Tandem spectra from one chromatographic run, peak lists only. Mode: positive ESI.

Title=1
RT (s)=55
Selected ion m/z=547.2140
#m/z	Abundance
146.0601	94
188.0704	1000
189.0741	128
205.0970	368
206.0988	43

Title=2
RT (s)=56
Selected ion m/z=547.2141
#m/z	Abundance
146.0602	115
159.0914	48
188.0704	1000
189.0727	118
205.0967	259

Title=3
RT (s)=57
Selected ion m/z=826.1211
#m/z	Abundance
188.0706	278
205.0972	132
622.0291	1000
623.0325	147

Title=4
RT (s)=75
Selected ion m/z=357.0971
#m/z	Abundance
130.0655	1000
131.0678	146
237.0289	47
255.0306	47
268.0521	77

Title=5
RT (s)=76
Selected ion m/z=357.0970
#m/z	Abundance
130.0651	1000
131.0672	125
250.0371	42
255.0368	48
268.0527	91

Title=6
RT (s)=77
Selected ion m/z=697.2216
#m/z	Abundance
162.0545	270
190.0503	163
208.0612	165
334.0915	88
352.1003	58
360.1054	1000
361.1114	143
365.1085	77

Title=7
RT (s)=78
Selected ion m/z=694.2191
#m/z	Abundance
109.0267	46
127.0381	95
162.0544	976
163.0588	86
190.0500	1000
191.0518	98
208.0604	865
209.0632	93
262.0741	41
298.0712	53
316.0774	146
334.0915	479
335.0983	43
352.1017	279
360.1079	381
622.0226	42

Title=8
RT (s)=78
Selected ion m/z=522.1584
#m/z	Abundance
130.0647	87
149.0573	67
197.0781	186
239.0913	105
347.0856	73
360.1071	128
522.1570	1000

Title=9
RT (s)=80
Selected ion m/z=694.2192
#m/z	Abundance
97.0291	45
109.0271	56
127.0370	88
145.0509	40
162.0544	989
163.0578	131
190.0493	1000
191.0538	132
208.0605	715
209.0645	93
270.0760	41
316.0818	118
317.0847	47
334.0932	431
335.0956	100
337.1069	60
352.1049	208
353.1076	73
392.0462	52

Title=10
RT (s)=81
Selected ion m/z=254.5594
#m/z	Abundance
128.9880	75
130.0653	1000
131.0670	67
143.0006	89
158.9965	54
161.0140	74
162.0552	54
170.9973	66
188.0379	41
201.0043	42
206.0511	80
219.0172	49
224.0567	62
232.0281	53
237.0271	123
250.0368	50
251.9973	43

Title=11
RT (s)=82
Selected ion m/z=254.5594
#m/z	Abundance
98.9760	75
110.9748	52
116.9869	45
128.9854	94
130.0649	1000
131.0681	71
142.9987	54
158.0613	44
158.9950	64
161.0111	59
162.0539	51
177.0076	111
206.0480	66
219.0166	46
224.0597	45
237.0253	79
251.9952	51

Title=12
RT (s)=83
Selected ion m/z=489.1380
#m/z	Abundance
130.0650	1000
131.0700	88
172.0757	204
173.0798	46
176.0701	73
334.0582	49
338.1225	42
360.1036	138
394.0803	63

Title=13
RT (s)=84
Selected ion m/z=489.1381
#m/z	Abundance
130.0644	1000
131.0672	160
144.0787	47
172.0762	222
317.0854	75
338.1186	50
360.1032	245
380.1416	58
394.0884	57

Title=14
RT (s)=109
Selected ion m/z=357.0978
#m/z	Abundance
130.0653	1000
131.0679	137
176.0684	80
237.0268	84
250.0387	64
255.0390	56
268.0474	141

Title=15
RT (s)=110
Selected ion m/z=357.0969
#m/z	Abundance
130.0652	1000
131.0677	93
158.9980	40
176.0699	48
237.0284	54
255.0375	128
268.0500	100

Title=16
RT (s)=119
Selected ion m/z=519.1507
#m/z	Abundance
130.0654	1000
131.0685	107
132.0787	46
176.0702	216
191.0378	45
200.0443	86
237.0277	46
270.0687	59
279.0743	91
338.1234	105
347.0956	80
360.1065	189
394.0789	51
399.0849	59
438.1224	176
519.1497	143

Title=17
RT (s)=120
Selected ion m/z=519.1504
#m/z	Abundance
130.0654	1000
131.0682	84
132.0823	70
176.0697	190
191.0389	102
200.0437	74
270.0663	73
279.0724	44
338.1226	85
347.0945	86
360.1046	197
381.0703	75
394.0828	47
399.0814	87
438.1224	186
439.1241	52
519.1490	156

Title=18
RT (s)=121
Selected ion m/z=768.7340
#m/z	Abundance
270.0678	41
438.1234	314
439.1308	62
519.1500	1000
519.6524	534
520.1504	199

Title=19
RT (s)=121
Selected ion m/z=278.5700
#m/z	Abundance
130.0650	1000
130.0939	63
131.0689	129
150.9688	55
170.9713	54
176.0702	84
176.9838	82
216.9799	62
219.9998	52
234.9913	79
252.9994	105
255.0360	63

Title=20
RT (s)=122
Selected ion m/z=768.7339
#m/z	Abundance
357.0965	48
438.1240	407
439.1268	58
519.1500	1000
519.6512	591
520.1547	207
520.6500	72

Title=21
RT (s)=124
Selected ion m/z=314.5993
#m/z	Abundance
98.9741	48
105.0341	402
130.0650	342
131.0675	99
132.0775	72
149.0602	1000
150.0633	88
176.0700	107
219.0175	131
237.0253	67
255.0386	49
268.0486	76

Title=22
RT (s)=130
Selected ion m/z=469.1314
#m/z	Abundance
130.0641	117
144.0826	36
163.0409	67
172.0713	70
199.0197	33
469.1311	1000

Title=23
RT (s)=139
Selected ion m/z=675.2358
#m/z	Abundance
130.0649	965
131.0690	115
176.0698	668
177.0738	94
320.1112	77
337.1036	1000
338.1160	347
339.1138	63
360.1022	55
365.1314	64

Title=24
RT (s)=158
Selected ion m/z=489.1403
#m/z	Abundance
130.0651	1000
131.0660	66
158.0599	68
172.0755	315
176.0716	104
185.0414	46
255.0636	42
262.1059	62
264.0638	62
268.0486	55
278.0335	48
306.0647	45
316.0521	105
317.0852	111
320.1176	40
334.0608	69
338.1228	106
357.0963	67
360.1053	247
394.0835	99
423.1188	147
434.1453	44

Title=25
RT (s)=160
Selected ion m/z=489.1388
#m/z	Abundance
130.0648	1000
131.0697	85
172.0759	195
176.0708	110
237.0276	41
244.0952	40
264.0673	51
268.0468	61
292.0477	42
316.0496	66
317.0868	69
334.0617	60
338.1260	75
357.0966	67
360.1080	219
394.0805	79
423.1192	134
489.1395	52

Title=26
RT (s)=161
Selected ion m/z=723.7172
#m/z	Abundance
130.0636	100
264.0663	50
357.0981	175
394.0865	103
423.1173	592
424.1165	90
489.1392	1000
490.1428	170
508.1119	204
509.1167	65

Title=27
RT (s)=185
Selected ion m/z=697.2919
#m/z	Abundance
107.0506	101
131.0835	59
133.1022	293
134.1018	66
145.0493	135
147.0798	67
147.1166	258
173.0952	96
175.1113	1000
176.1154	83
187.1087	64
193.1221	234
217.1256	61
235.1343	55
269.1039	117
273.1480	65
283.1327	86
295.1553	59
301.1420	94
319.1524	326
320.1576	59
332.1153	77
337.1109	134
337.1649	494
338.1072	55
338.1674	72
377.1275	77
385.1129	65

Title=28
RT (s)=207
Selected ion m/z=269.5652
#m/z	Abundance
98.9765	101
110.9758	107
116.9867	43
128.9860	119
130.0653	1000
131.0691	62
145.0288	41
146.9964	75
158.9961	44
161.0118	56
177.0529	79
182.9965	58
189.0065	57
201.0075	52
206.0535	47
219.0217	43
268.0519	56

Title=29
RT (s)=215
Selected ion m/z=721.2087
#m/z	Abundance
109.0293	61
127.0383	57
162.0553	1000
163.0594	115
190.0496	997
191.0516	84
208.0604	585
209.0614	60
250.0703	44
262.0710	60
270.0758	77
280.0829	91
298.0699	57
316.0819	226
317.0872	57
334.0929	259
335.0943	64
352.1025	255
478.1298	134
559.1533	44

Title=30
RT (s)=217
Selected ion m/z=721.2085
#m/z	Abundance
109.0289	52
127.0388	69
162.0549	1000
163.0582	114
190.0495	730
191.0546	91
208.0594	542
209.0615	91
270.0750	90
298.0733	43
316.0813	187
334.0919	250
335.0947	55
352.1018	180
380.0801	77
478.1354	48
559.1553	47

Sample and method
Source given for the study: food metagenome
Acquired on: maXis
Study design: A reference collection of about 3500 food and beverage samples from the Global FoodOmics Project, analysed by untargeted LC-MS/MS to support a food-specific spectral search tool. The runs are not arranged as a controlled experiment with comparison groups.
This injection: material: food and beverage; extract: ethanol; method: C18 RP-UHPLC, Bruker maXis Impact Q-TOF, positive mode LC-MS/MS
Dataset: Global Foodomics dataset 3500
